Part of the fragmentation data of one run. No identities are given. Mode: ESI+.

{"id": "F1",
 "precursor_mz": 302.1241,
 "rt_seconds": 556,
 "mass": [96.0798, 130.0053, 133.0982, 136.0794, 139.1347, 140.1441, 145.0989, 149.0601, 163.0937, 196.1126, 243.0686, 243.1724, 252.1120, 259.0510, 260.0697, 261.0728, 285.2206, 292.1680],
 "intensity": [62.1, 26.0, 26.7, 31.0, 83.4, 100.0, 39.0, 36.5, 26.0, 79.0, 31.0, 24.9, 25.3, 26.3, 72.9, 32.5, 43.7, 26.7]}

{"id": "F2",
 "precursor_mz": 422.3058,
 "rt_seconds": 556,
 "mass": [111.0780, 135.0778, 138.9423, 173.0753, 187.9250, 213.9529, 240.1824, 263.2480, 271.1366, 335.1974, 336.2050, 353.1923, 354.2064, 355.1134, 365.2772, 370.4034, 383.1626, 402.3212],
 "intensity": [86.8, 72.1, 85.3, 80.9, 72.1, 70.6, 95.6, 88.2, 76.5, 82.4, 94.1, 92.6, 80.9, 67.6, 100.0, 85.3, 69.1, 79.4]}

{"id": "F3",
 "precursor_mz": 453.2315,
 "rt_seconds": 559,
 "mass": [116.0468, 130.1574, 137.1302, 174.0323, 193.9889, 201.0680, 204.0107, 306.0240, 308.0047, 331.1837, 331.9991, 364.1903, 375.2684, 383.2094, 398.7407, 426.2137, 428.1675, 451.0090],
 "intensity": [62.8, 66.3, 67.4, 100.0, 65.1, 79.1, 83.7, 66.3, 64.0, 65.1, 70.9, 70.9, 68.6, 65.1, 84.9, 90.7, 67.4, 75.6]}

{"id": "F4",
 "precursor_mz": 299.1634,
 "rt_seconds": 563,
 "mass": [118.9266, 131.0809, 135.0779, 137.0954, 170.1062, 175.0763, 192.9537, 202.9689, 203.1065, 212.9673, 226.1923, 258.1743, 258.2799, 266.1201, 270.1644, 287.6851, 297.1529, 299.1591],
 "intensity": [8.3, 8.6, 8.6, 8.8, 9.2, 9.0, 8.6, 8.5, 8.9, 9.6, 8.8, 11.2, 15.6, 8.5, 8.5, 9.0, 9.2, 100.0]}

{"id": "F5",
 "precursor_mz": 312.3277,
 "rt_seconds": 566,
 "mass": [136.0464, 168.0592, 184.0872, 213.8599, 215.1015, 230.1212, 249.2574, 258.1135, 258.1510, 269.1055, 269.2133, 284.2456, 291.1146, 291.7329, 293.7317, 294.3138, 298.2066, 312.3237],
 "intensity": [7.3, 8.6, 6.0, 6.8, 7.1, 6.6, 5.9, 6.4, 6.0, 6.4, 5.9, 6.0, 6.6, 6.2, 7.5, 6.6, 10.2, 100.0]}

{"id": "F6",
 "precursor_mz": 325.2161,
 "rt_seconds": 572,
 "mass": [156.1371, 158.9347, 167.1085, 167.9844, 196.9495, 252.9124, 264.9041, 272.9454, 282.2728, 285.1778, 285.2778, 286.2691, 302.0245, 307.2369, 310.3029, 323.2067, 323.2496, 325.2144],
 "intensity": [10.1, 8.6, 10.1, 7.7, 9.0, 8.6, 11.3, 9.6, 12.8, 8.6, 18.5, 8.0, 9.3, 7.8, 12.8, 12.0, 9.9, 100.0]}

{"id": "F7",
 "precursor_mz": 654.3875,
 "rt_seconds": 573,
 "mass": [166.0909, 312.3248, 313.3255, 365.1340, 424.2993, 443.2195, 461.2340, 462.2345, 466.3278, 485.2981, 504.2796, 610.0188, 624.6818, 625.0303, 630.3283, 652.3732, 652.7079, 654.3809],
 "intensity": [16.9, 47.1, 12.7, 71.2, 10.7, 10.7, 43.7, 13.2, 40.7, 25.4, 16.3, 15.9, 16.9, 13.7, 12.6, 16.8, 15.8, 100.0]}

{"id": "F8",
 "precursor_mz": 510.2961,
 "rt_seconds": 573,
 "mass": [111.0422, 162.0556, 167.9775, 184.0706, 196.9777, 199.0971, 214.9908, 215.0456, 216.9812, 361.0291, 436.6754, 449.2425, 450.2395, 451.2396, 467.2376, 485.2591, 507.2977, 510.2890],
 "intensity": [9.5, 11.7, 22.3, 21.4, 13.6, 10.8, 32.9, 9.8, 28.1, 9.8, 10.1, 34.8, 14.6, 10.5, 17.3, 11.7, 11.7, 100.0]}

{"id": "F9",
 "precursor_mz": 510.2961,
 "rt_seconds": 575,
 "mass": [104.1072, 184.0741, 196.9793, 214.9847, 216.9851, 260.0186, 321.0660, 365.1432, 439.7494, 449.2346, 450.2389, 467.2476, 471.2135, 481.9576, 496.2794, 508.2817, 508.3732, 510.2910],
 "intensity": [22.8, 15.9, 26.3, 14.2, 12.3, 11.5, 11.5, 14.1, 12.3, 26.2, 23.1, 11.5, 12.3, 11.5, 12.6, 18.2, 100.0, 75.3]}

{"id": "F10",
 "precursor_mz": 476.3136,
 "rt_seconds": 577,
 "mass": [122.9689, 124.0793, 129.0721, 133.0844, 155.1041, 163.0746, 244.1496, 266.9192, 365.1454, 403.1919, 415.2544, 433.2682, 434.2803, 443.2153, 458.3040, 461.1214, 473.0093, 476.3105],
 "intensity": [4.8, 4.2, 4.1, 4.4, 4.7, 4.1, 5.5, 4.3, 6.5, 4.4, 12.5, 17.6, 6.1, 5.7, 5.5, 4.6, 5.5, 100.0]}

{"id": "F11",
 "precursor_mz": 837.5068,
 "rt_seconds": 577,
 "mass": [102.0688, 124.0793, 146.1003, 365.1299, 493.3223, 501.4102, 510.2783, 511.3533, 531.3601, 595.3237, 606.2946, 688.6862, 779.4281, 793.4667, 794.9731, 835.0089, 835.5329, 837.4966],
 "intensity": [9.7, 5.3, 5.6, 11.7, 6.1, 5.3, 6.1, 7.2, 5.7, 5.2, 5.0, 5.5, 5.6, 6.4, 5.8, 5.4, 6.5, 100.0]}

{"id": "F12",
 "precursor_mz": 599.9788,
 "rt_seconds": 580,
 "mass": [147.0788, 155.0975, 161.0644, 177.1109, 199.1257, 258.9841, 371.2239, 412.1692, 449.7272, 544.6494, 549.0893, 551.3067, 565.9955, 566.6703, 576.8049, 579.1446, 580.6671, 599.9790],
 "intensity": [11.7, 11.5, 11.2, 21.0, 13.6, 12.0, 17.6, 11.8, 11.8, 11.7, 12.2, 11.3, 28.9, 11.5, 11.8, 15.3, 15.6, 100.0]}

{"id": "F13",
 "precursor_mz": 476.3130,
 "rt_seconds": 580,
 "mass": [124.0794, 226.1086, 228.0910, 251.0832, 275.1298, 333.1862, 353.3032, 361.2948, 365.1373, 366.1443, 380.4370, 415.2510, 418.7325, 433.2695, 434.2693, 435.2649, 444.2069, 476.3110],
 "intensity": [6.9, 8.2, 6.5, 8.7, 6.9, 7.1, 9.7, 7.3, 11.8, 9.3, 7.7, 21.0, 8.1, 40.4, 9.6, 8.3, 6.4, 100.0]}

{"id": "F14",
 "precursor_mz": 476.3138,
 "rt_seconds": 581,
 "mass": [105.0328, 163.0735, 187.1538, 199.1284, 258.1423, 349.1794, 353.3110, 365.1321, 415.2597, 419.1681, 419.2578, 433.0573, 433.2697, 451.2264, 469.2373, 469.6740, 474.7295, 476.3111],
 "intensity": [9.3, 8.2, 9.0, 9.5, 8.9, 8.2, 8.3, 10.3, 26.1, 8.5, 10.2, 9.5, 27.1, 9.9, 8.3, 10.8, 10.2, 100.0]}

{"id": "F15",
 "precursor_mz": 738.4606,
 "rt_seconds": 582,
 "mass": [133.0883, 254.1450, 333.2105, 365.1398, 377.2566, 393.3441, 394.3275, 395.3333, 495.2497, 540.3243, 675.8818, 705.4238, 734.3804, 734.8808, 735.3808, 735.8918, 736.3948, 738.4496],
 "intensity": [23.9, 27.0, 26.3, 42.7, 29.9, 27.7, 100.0, 48.6, 24.4, 21.8, 32.0, 46.7, 32.2, 65.6, 46.4, 25.8, 27.2, 50.5]}

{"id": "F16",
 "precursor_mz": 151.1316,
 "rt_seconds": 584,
 "mass": [106.0649, 119.0757, 120.0807, 134.0975, 135.1042, 136.1079, 151.1302],
 "intensity": [2.0, 3.2, 8.5, 34.6, 100.0, 14.7, 30.5]}

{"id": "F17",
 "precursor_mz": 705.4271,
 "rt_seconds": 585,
 "mass": [175.1263, 207.0580, 223.9143, 355.1962, 365.1362, 366.1382, 405.1807, 408.8836, 419.9753, 541.9031, 556.8671, 562.7955, 564.5397, 606.3440, 641.2188, 662.4108, 702.4118, 705.4179],
 "intensity": [10.6, 12.5, 14.1, 11.2, 100.0, 15.9, 11.0, 12.1, 11.9, 12.8, 13.2, 10.8, 11.5, 11.2, 11.0, 13.2, 12.1, 71.2]}

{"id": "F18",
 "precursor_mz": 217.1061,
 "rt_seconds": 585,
 "mass": [105.0337, 128.9817, 155.0894, 164.0942, 174.9762, 176.1206, 177.1521, 182.1025, 185.1066, 197.1311, 204.9756, 206.9778, 215.1248, 217.1025],
 "intensity": [12.0, 9.1, 5.1, 14.4, 11.8, 10.8, 11.6, 11.4, 12.0, 10.8, 15.2, 11.2, 9.7, 100.0]}

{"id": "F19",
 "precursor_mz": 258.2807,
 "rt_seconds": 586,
 "mass": [93.0698, 119.0829, 121.9515, 140.9601, 157.9777, 167.1471, 173.1304, 179.0085, 184.9117, 187.0477, 194.9909, 217.1583, 217.2316, 227.1301, 231.1246, 239.9944, 256.2916, 258.2783],
 "intensity": [11.2, 11.6, 8.3, 11.0, 8.7, 11.4, 15.2, 10.3, 8.7, 8.3, 13.6, 9.3, 14.2, 13.2, 8.9, 8.3, 10.7, 100.0]}

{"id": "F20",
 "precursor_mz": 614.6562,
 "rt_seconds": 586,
 "mass": [172.1167, 201.1584, 265.1730, 293.2085, 313.2147, 317.2074, 319.2173, 341.2157, 342.2235, 359.2057, 377.7593, 459.2902, 554.8495, 558.1546, 581.3016, 582.0119, 601.9366, 614.6559],
 "intensity": [86.2, 59.6, 75.2, 100.0, 96.3, 87.2, 64.2, 64.2, 85.3, 59.6, 61.5, 59.6, 62.4, 65.2, 61.5, 59.6, 66.1, 98.2]}

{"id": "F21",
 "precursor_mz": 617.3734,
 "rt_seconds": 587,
 "mass": [146.1244, 221.1354, 239.1502, 265.1630, 314.2248, 318.1564, 319.2271, 321.1852, 321.2358, 322.9794, 327.2268, 341.2227, 477.9848, 557.9191, 614.6882, 615.3917, 615.6531, 617.3679],
 "intensity": [6.4, 10.0, 6.6, 6.6, 10.0, 9.2, 8.8, 8.8, 9.0, 10.8, 7.1, 8.0, 7.1, 9.1, 7.4, 7.9, 12.0, 100.0]}

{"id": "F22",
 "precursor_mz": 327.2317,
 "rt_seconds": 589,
 "mass": [101.9542, 103.0584, 121.0629, 135.0500, 171.1172, 173.0072, 183.1243, 190.1660, 193.1802, 209.1248, 211.1500, 221.0969, 285.2786, 307.2110, 325.0946, 325.1749, 325.2120, 327.2288],
 "intensity": [3.6, 3.4, 3.1, 2.8, 2.4, 2.5, 2.5, 2.6, 2.6, 2.5, 2.7, 3.4, 2.5, 5.7, 3.0, 2.7, 22.7, 100.0]}

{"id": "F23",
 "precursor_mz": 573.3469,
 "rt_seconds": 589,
 "mass": [104.9683, 133.0745, 161.1147, 232.1330, 234.0746, 312.6955, 368.1392, 426.8135, 449.1696, 487.1544, 510.7672, 519.7433, 546.0568, 555.3807, 570.7308, 570.8897, 570.9667, 571.3009],
 "intensity": [50.4, 92.2, 50.4, 100.0, 50.4, 69.5, 53.0, 53.0, 46.9, 47.8, 53.9, 60.0, 52.2, 47.8, 50.4, 47.8, 96.5, 47.8]}

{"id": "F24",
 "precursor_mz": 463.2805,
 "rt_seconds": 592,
 "mass": [145.9969, 147.1124, 253.8150, 294.9949, 303.1447, 308.0710, 365.1393, 371.1584, 380.2232, 401.1725, 403.1241, 411.7325, 418.8257, 423.2360, 427.1386, 460.7754, 461.3034, 463.2753],
 "intensity": [14.9, 12.2, 12.0, 13.0, 14.9, 14.1, 16.7, 12.6, 12.6, 14.7, 14.3, 13.4, 14.9, 13.2, 13.2, 12.0, 11.8, 100.0]}

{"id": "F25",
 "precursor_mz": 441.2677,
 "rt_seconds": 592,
 "mass": [97.0982, 101.9482, 197.0136, 197.8945, 199.0244, 282.1857, 285.0345, 335.0485, 337.2012, 341.2258, 356.1756, 374.9446, 396.4232, 411.2118, 419.2413, 422.2995, 439.2121, 441.2634],
 "intensity": [14.9, 12.9, 15.6, 14.3, 12.4, 14.3, 15.2, 13.6, 24.0, 16.1, 15.6, 13.6, 12.9, 14.5, 16.3, 18.8, 12.4, 100.0]}

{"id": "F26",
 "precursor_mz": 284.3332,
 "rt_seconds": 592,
 "mass": [121.1002, 144.9647, 145.1014, 153.0907, 156.0922, 157.1023, 169.0990, 170.1035, 181.0942, 192.1886, 197.1322, 199.1469, 237.2153, 255.2152, 256.2098, 257.0913, 268.2252, 284.3309],
 "intensity": [12.5, 13.6, 46.7, 12.5, 14.5, 15.6, 24.0, 14.3, 14.1, 13.1, 17.5, 13.4, 14.5, 20.0, 15.4, 14.7, 13.4, 100.0]}

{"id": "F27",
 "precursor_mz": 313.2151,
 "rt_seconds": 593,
 "mass": [109.1005, 136.9276, 141.1278, 141.9589, 149.0213, 149.0596, 153.0636, 157.1133, 171.0496, 226.1653, 229.0536, 254.8179, 272.2946, 280.1534, 282.2492, 285.1521, 292.1239, 313.2128],
 "intensity": [9.8, 9.5, 10.8, 13.4, 11.2, 9.5, 13.0, 9.8, 9.5, 9.5, 9.5, 11.7, 11.3, 10.2, 11.5, 10.6, 12.9, 100.0]}

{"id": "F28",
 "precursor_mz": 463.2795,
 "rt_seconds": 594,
 "mass": [101.9764, 135.0038, 185.1188, 190.9656, 243.1184, 306.9857, 339.2892, 361.2378, 378.2119, 412.2497, 417.2430, 419.2487, 433.0034, 441.2962, 460.2651, 461.2327, 461.2741, 463.2738],
 "intensity": [8.3, 8.4, 11.0, 8.2, 7.9, 10.5, 8.2, 7.9, 8.4, 8.0, 8.2, 13.9, 9.3, 8.2, 11.8, 9.1, 9.1, 100.0]}

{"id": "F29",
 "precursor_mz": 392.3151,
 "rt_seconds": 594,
 "mass": [106.0764, 149.0240, 155.1091, 174.0743, 228.9814, 260.0450, 260.2023, 272.1404, 313.2210, 333.1678, 338.1850, 341.2201, 345.2336, 355.9526, 360.0019, 377.2435, 390.2538, 392.3129],
 "intensity": [18.5, 29.8, 20.0, 22.2, 19.7, 20.0, 18.5, 18.8, 18.5, 19.4, 20.0, 18.5, 21.9, 18.8, 20.3, 26.5, 37.5, 100.0]}

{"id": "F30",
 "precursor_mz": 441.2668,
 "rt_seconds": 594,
 "mass": [116.0875, 146.0825, 156.0226, 171.0600, 173.0806, 173.9615, 223.0663, 310.3633, 311.6865, 360.0623, 378.3164, 389.7117, 395.2710, 397.2659, 403.8237, 419.3269, 422.3071, 441.2623],
 "intensity": [8.1, 8.6, 7.2, 7.5, 8.0, 7.0, 7.3, 6.9, 7.4, 7.8, 6.9, 7.3, 7.9, 13.4, 6.9, 6.9, 8.0, 100.0]}

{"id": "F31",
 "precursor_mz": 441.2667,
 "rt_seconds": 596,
 "mass": [100.0764, 121.0674, 146.0839, 168.9426, 234.0748, 240.0961, 246.1221, 310.3142, 341.0751, 359.0321, 387.0995, 397.2700, 403.2400, 416.1785, 419.1720, 422.3015, 438.7514, 441.2635],
 "intensity": [7.9, 6.2, 8.5, 5.9, 6.1, 6.1, 8.7, 6.4, 5.9, 6.5, 6.7, 10.9, 6.6, 6.3, 6.5, 9.0, 6.5, 100.0]}

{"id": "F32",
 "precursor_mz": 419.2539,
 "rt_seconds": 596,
 "mass": [102.0286, 149.0328, 158.0176, 177.1164, 201.1018, 202.0852, 274.1467, 276.1968, 307.9034, 351.4067, 353.2670, 356.7167, 379.0832, 398.1607, 403.2200, 416.2435, 417.2429, 419.2504],
 "intensity": [7.4, 8.7, 8.7, 8.5, 7.6, 8.1, 8.1, 6.7, 6.8, 8.5, 10.4, 7.9, 7.0, 9.9, 6.8, 7.5, 11.7, 100.0]}

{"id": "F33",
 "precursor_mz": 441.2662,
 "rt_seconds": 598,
 "mass": [133.0960, 146.0788, 147.0835, 151.1370, 161.0972, 177.1098, 197.1283, 199.0947, 299.3039, 401.2324, 401.6910, 403.8718, 419.2129, 419.7510, 422.3006, 430.2375, 430.2787, 441.2628],
 "intensity": [7.6, 7.4, 9.7, 8.7, 7.3, 7.7, 7.4, 7.6, 8.2, 7.9, 7.4, 8.6, 7.6, 9.5, 11.5, 7.4, 8.3, 100.0]}

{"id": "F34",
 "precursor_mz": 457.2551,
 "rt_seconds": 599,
 "mass": [108.0427, 144.1010, 150.0877, 151.0889, 159.1178, 178.1228, 221.1716, 233.0983, 236.1645, 240.1300, 244.0781, 259.0158, 285.1356, 297.1831, 411.2801, 414.1752, 454.7673, 457.2499],
 "intensity": [11.3, 11.3, 12.5, 17.7, 11.7, 13.4, 46.1, 13.2, 28.4, 16.5, 13.6, 12.5, 49.4, 13.6, 13.0, 13.0, 15.2, 100.0]}

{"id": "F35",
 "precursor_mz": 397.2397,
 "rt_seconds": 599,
 "mass": [131.0262, 149.0960, 160.1260, 164.0864, 167.9946, 171.0652, 195.0603, 207.1380, 250.9127, 335.2014, 335.9926, 337.1500, 338.3533, 339.1958, 374.2281, 395.2356, 395.2755, 397.2346],
 "intensity": [10.2, 9.9, 9.5, 11.0, 11.7, 12.3, 10.4, 9.2, 9.5, 13.5, 14.6, 10.4, 10.7, 11.0, 10.0, 11.5, 20.1, 100.0]}

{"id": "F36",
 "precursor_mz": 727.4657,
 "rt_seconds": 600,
 "mass": [185.0794, 218.1477, 246.1158, 376.2212, 381.1357, 404.9562, 439.4168, 502.2039, 505.4649, 589.6052, 590.5573, 609.0125, 639.2796, 643.3546, 656.3954, 683.3954, 725.3553, 727.4586],
 "intensity": [1.0, 0.8, 0.8, 0.7, 0.8, 0.7, 0.7, 0.7, 0.8, 0.7, 0.9, 0.8, 0.8, 0.8, 0.7, 0.7, 1.0, 100.0]}

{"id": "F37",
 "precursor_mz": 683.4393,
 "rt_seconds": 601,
 "mass": [171.0612, 177.1097, 246.1095, 299.1454, 323.2007, 327.2290, 345.1929, 361.1280, 363.2642, 365.1351, 419.2252, 524.3499, 597.3243, 624.1438, 647.3882, 659.7445, 680.3865, 683.4327],
 "intensity": [0.8, 1.0, 0.9, 0.8, 0.8, 2.0, 1.1, 0.8, 0.8, 1.0, 0.9, 0.8, 1.4, 0.9, 0.8, 1.0, 1.0, 100.0]}

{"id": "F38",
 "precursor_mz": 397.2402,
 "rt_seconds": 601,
 "mass": [133.1051, 171.1199, 209.0184, 271.1714, 283.2680, 286.9461, 327.2342, 327.9789, 328.2281, 329.2019, 329.2318, 341.1522, 349.7186, 357.2071, 359.2244, 395.2211, 395.2947, 397.2356],
 "intensity": [12.8, 12.2, 12.0, 12.4, 12.8, 12.2, 46.0, 15.1, 18.0, 12.2, 16.6, 11.6, 12.2, 12.6, 17.4, 19.0, 15.9, 100.0]}

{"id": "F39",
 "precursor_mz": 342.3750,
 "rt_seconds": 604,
 "mass": [138.1389, 157.1807, 158.0591, 163.0741, 172.1706, 174.1853, 198.9458, 210.9679, 212.2350, 216.1534, 251.2470, 294.9573, 302.1683, 303.2001, 323.0240, 340.1942, 340.2779, 342.3715],
 "intensity": [4.7, 4.0, 4.2, 11.2, 6.2, 10.3, 5.3, 4.5, 10.9, 4.1, 4.3, 4.5, 4.8, 4.6, 4.2, 6.8, 4.6, 100.0]}

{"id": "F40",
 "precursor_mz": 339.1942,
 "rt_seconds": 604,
 "mass": [101.9442, 181.9924, 192.9536, 212.2394, 223.1465, 227.0679, 230.2547, 248.1651, 270.9073, 280.1134, 291.1145, 295.2035, 301.2073, 304.6747, 310.3024, 320.2187, 337.1021, 339.1940],
 "intensity": [18.4, 18.4, 20.0, 22.3, 18.7, 17.7, 18.0, 19.7, 21.3, 20.3, 17.4, 23.9, 21.6, 22.3, 25.9, 20.0, 40.0, 100.0]}

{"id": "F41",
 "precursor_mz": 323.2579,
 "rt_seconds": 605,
 "mass": [128.9817, 147.1142, 153.0907, 156.1369, 159.1153, 163.0378, 187.1156, 243.2069, 251.1524, 276.2354, 281.0868, 283.2616, 284.2622, 298.0587, 304.2440, 311.2193, 321.1965, 323.2539],
 "intensity": [12.5, 13.2, 12.7, 11.8, 13.2, 11.8, 12.7, 15.0, 11.8, 13.4, 13.2, 18.3, 12.1, 13.2, 12.1, 13.2, 16.1, 100.0]}

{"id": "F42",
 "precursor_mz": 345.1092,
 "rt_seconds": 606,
 "mass": [105.0316, 131.0808, 156.1375, 157.1434, 223.9559, 233.2260, 243.1369, 246.0439, 269.1445, 279.9335, 281.9617, 322.3197, 330.2643, 334.1856, 342.3679, 343.2213, 343.3805, 345.1069],
 "intensity": [1.8, 2.5, 13.5, 1.8, 2.5, 1.9, 1.9, 1.9, 2.0, 1.9, 1.8, 1.9, 1.8, 1.8, 2.0, 11.1, 5.1, 100.0]}

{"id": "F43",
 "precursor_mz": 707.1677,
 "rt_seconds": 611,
 "mass": [156.1385, 185.0794, 203.0025, 209.1536, 345.1078, 345.2446, 346.1066, 380.3518, 381.3511, 382.2993, 383.2201, 383.2494, 383.3028, 403.0489, 543.3305, 675.3550, 703.5640, 707.1622],
 "intensity": [69.8, 15.2, 15.2, 15.5, 19.6, 14.5, 14.7, 29.5, 21.7, 17.6, 21.7, 23.7, 14.7, 31.6, 15.0, 14.7, 18.4, 100.0]}

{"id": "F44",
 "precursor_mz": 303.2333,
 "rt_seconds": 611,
 "mass": [122.9203, 136.9275, 158.0451, 159.0818, 161.0983, 161.1299, 162.9498, 176.1099, 184.0749, 187.1101, 201.1254, 252.1215, 273.2182, 285.2206, 287.2355, 300.1738, 301.1432, 303.2298],
 "intensity": [16.9, 23.4, 17.6, 34.7, 16.6, 23.9, 25.3, 15.9, 52.0, 20.1, 37.2, 15.7, 19.0, 42.4, 45.7, 15.9, 21.5, 100.0]}

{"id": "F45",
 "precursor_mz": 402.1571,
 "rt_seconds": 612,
 "mass": [106.0764, 131.0833, 133.1030, 135.1159, 157.1020, 161.0946, 167.9922, 169.9901, 175.1460, 177.1264, 189.1602, 207.1762, 217.1596, 235.1701, 236.1727, 264.2695, 323.2516, 402.1553],
 "intensity": [14.4, 21.1, 13.6, 13.1, 12.8, 16.3, 44.2, 18.2, 19.3, 14.3, 11.2, 13.2, 14.5, 44.6, 11.3, 11.4, 15.6, 100.0]}

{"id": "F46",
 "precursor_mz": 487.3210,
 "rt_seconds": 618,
 "mass": [136.9317, 145.9960, 147.0835, 190.0043, 367.3152, 368.3131, 419.2985, 426.8838, 429.2733, 445.2373, 447.2837, 448.2838, 456.7879, 463.2474, 464.2539, 465.7941, 481.2595, 487.3177],
 "intensity": [13.3, 13.0, 6.6, 7.1, 34.4, 9.7, 8.1, 5.9, 30.8, 6.1, 100.0, 24.3, 9.3, 26.3, 6.7, 9.9, 11.7, 21.5]}

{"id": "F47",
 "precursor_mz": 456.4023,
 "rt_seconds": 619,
 "mass": [107.0832, 161.1325, 165.1231, 168.0798, 210.9680, 239.1750, 244.1705, 245.1698, 256.2591, 266.1720, 267.2812, 307.1566, 411.3037, 436.3120, 437.3339, 439.3293, 454.3265, 456.3968],
 "intensity": [13.8, 15.2, 13.8, 13.4, 13.6, 14.1, 79.9, 20.3, 13.6, 14.5, 20.5, 15.2, 14.5, 13.8, 13.8, 13.6, 22.6, 100.0]}

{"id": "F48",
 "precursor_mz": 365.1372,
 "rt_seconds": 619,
 "mass": [135.0015, 137.0930, 195.0131, 204.0875, 218.0860, 251.0925, 266.0714, 282.9150, 285.0950, 322.9418, 323.1972, 325.2092, 325.2448, 326.1507, 327.2302, 333.1242, 335.1870, 365.1388],
 "intensity": [14.0, 12.6, 15.1, 14.0, 12.4, 13.3, 14.0, 13.0, 14.0, 13.0, 13.3, 46.4, 17.2, 15.8, 100.0, 17.0, 13.0, 32.4]}

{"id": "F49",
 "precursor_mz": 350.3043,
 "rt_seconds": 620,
 "mass": [118.0448, 140.8891, 178.8939, 191.1415, 193.1000, 194.1246, 195.0602, 265.2570, 270.9170, 282.1688, 283.1592, 289.1821, 291.1992, 301.1692, 325.1700, 331.7379, 348.2508, 350.3022],
 "intensity": [13.5, 10.7, 11.0, 9.6, 11.2, 10.3, 10.1, 9.6, 11.4, 9.2, 9.4, 12.1, 13.9, 10.8, 10.3, 10.7, 9.6, 100.0]}

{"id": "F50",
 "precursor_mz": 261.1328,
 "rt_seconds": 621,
 "mass": [121.0979, 136.9275, 142.9779, 145.0989, 146.1075, 154.9405, 161.8886, 163.1470, 185.9875, 198.9541, 219.1245, 219.1746, 224.0213, 230.1391, 243.0717, 249.1817, 251.1396, 261.1298],
 "intensity": [8.0, 10.4, 7.2, 8.3, 8.0, 16.0, 9.7, 8.3, 8.1, 6.1, 9.7, 8.1, 7.2, 11.0, 7.8, 7.1, 9.8, 100.0]}

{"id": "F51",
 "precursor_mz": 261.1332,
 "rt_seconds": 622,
 "mass": [127.9800, 135.0592, 136.9345, 161.0819, 172.1157, 172.9470, 201.1638, 203.1417, 217.1171, 219.1776, 229.1258, 232.8583, 239.9480, 243.2082, 259.0990, 259.1855, 259.2111, 261.1306],
 "intensity": [9.2, 13.2, 9.4, 9.2, 14.0, 10.2, 9.4, 12.4, 9.0, 11.2, 9.4, 7.6, 8.4, 8.4, 10.0, 12.4, 8.4, 100.0]}

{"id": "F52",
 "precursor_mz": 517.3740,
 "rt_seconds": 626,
 "mass": [131.0830, 185.1307, 195.1241, 211.1181, 247.2127, 269.2260, 307.1179, 339.2689, 355.3232, 378.1418, 407.2499, 411.2397, 452.2114, 465.2372, 468.9276, 479.3015, 494.1016, 517.3705],
 "intensity": [6.9, 7.9, 9.9, 7.4, 10.5, 7.1, 6.7, 9.1, 8.0, 8.8, 7.4, 7.0, 7.3, 8.2, 7.1, 7.4, 9.3, 100.0]}

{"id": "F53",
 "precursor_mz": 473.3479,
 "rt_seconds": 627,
 "mass": [176.0808, 191.9958, 200.1517, 236.1711, 249.1409, 262.9639, 268.2083, 277.9856, 286.8145, 297.1007, 306.0172, 307.3203, 327.2339, 341.2145, 351.2237, 404.3155, 407.1738, 473.3442],
 "intensity": [5.4, 6.1, 5.9, 5.6, 6.8, 6.0, 5.7, 5.8, 5.1, 6.2, 8.8, 5.5, 5.2, 5.2, 5.1, 5.2, 5.4, 100.0]}

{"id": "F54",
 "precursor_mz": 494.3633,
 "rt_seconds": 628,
 "mass": [155.0107, 155.0992, 191.9940, 223.9712, 225.1607, 258.0110, 268.3126, 306.0448, 326.2080, 329.1260, 356.3295, 384.7601, 451.3184, 452.3219, 453.3550, 475.7530, 476.3490, 494.3582],
 "intensity": [15.4, 12.8, 15.0, 14.1, 12.6, 13.5, 14.1, 12.0, 13.5, 13.7, 12.8, 13.2, 29.9, 19.0, 13.0, 13.2, 20.9, 100.0]}

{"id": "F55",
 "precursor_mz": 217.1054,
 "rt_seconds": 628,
 "mass": [111.0087, 113.9595, 114.0360, 128.9884, 129.0675, 164.9466, 178.1626, 186.1259, 196.1179, 197.0555, 207.0206, 215.1188, 217.1044],
 "intensity": [7.6, 10.8, 14.9, 9.5, 8.3, 9.8, 6.8, 8.6, 11.0, 10.0, 7.5, 6.6, 100.0]}

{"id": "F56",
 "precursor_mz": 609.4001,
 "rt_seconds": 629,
 "mass": [115.9631, 135.1124, 144.0412, 239.0117, 239.1379, 302.1336, 311.2543, 323.1998, 327.2283, 329.9244, 341.2146, 427.3524, 471.2838, 485.2632, 570.7072, 576.7277, 606.7846, 609.3959],
 "intensity": [10.4, 8.8, 9.8, 9.8, 9.4, 10.8, 13.3, 11.6, 31.2, 9.8, 9.3, 9.3, 9.3, 9.8, 10.9, 9.3, 9.6, 100.0]}

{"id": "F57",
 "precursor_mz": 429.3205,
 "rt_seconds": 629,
 "mass": [195.0324, 240.2625, 272.9748, 284.9336, 305.6863, 311.2915, 314.1906, 339.3057, 382.2554, 391.1666, 407.2066, 408.2427, 411.3287, 413.2401, 419.3104, 421.8082, 427.1443, 429.3166],
 "intensity": [8.9, 8.9, 9.5, 9.2, 9.8, 23.2, 9.4, 10.2, 9.8, 12.2, 24.0, 8.7, 10.8, 9.4, 10.3, 10.5, 14.3, 100.0]}

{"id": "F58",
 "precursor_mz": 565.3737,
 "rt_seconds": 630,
 "mass": [127.0362, 133.0614, 135.0014, 140.0706, 186.0988, 189.0698, 325.1413, 380.9103, 411.7930, 419.2656, 465.2530, 476.8475, 506.2884, 507.3098, 522.1873, 538.3365, 562.3394, 565.3714],
 "intensity": [9.0, 12.3, 9.0, 9.3, 13.1, 10.6, 8.8, 9.0, 10.2, 9.9, 9.0, 12.5, 11.1, 14.7, 8.8, 9.5, 8.8, 100.0]}

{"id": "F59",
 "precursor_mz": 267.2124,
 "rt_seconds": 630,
 "mass": [143.0803, 145.0981, 154.0797, 155.0834, 156.9985, 158.1502, 169.1030, 181.0940, 183.1163, 184.0601, 202.1615, 210.1405, 211.1395, 212.1590, 221.1857, 238.9164, 247.2066, 267.2139],
 "intensity": [12.5, 35.0, 12.0, 23.0, 12.9, 15.5, 23.4, 12.3, 12.9, 17.5, 13.8, 12.9, 19.9, 18.6, 13.1, 12.9, 13.1, 100.0]}

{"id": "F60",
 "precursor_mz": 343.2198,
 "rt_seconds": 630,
 "mass": [106.0898, 121.1002, 156.1419, 168.0023, 171.0443, 173.1329, 254.1448, 259.9551, 267.1598, 285.2254, 295.6857, 301.1347, 315.1957, 317.9541, 323.1938, 333.2330, 341.2672, 343.2194],
 "intensity": [10.2, 9.3, 8.4, 7.8, 8.6, 8.2, 10.2, 7.5, 8.5, 9.2, 8.1, 9.1, 8.6, 9.1, 11.1, 8.6, 100.0, 34.3]}

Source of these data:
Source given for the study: mixed oral bacterial isolates
Mass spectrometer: maXis
Material: biofilm extract
Project: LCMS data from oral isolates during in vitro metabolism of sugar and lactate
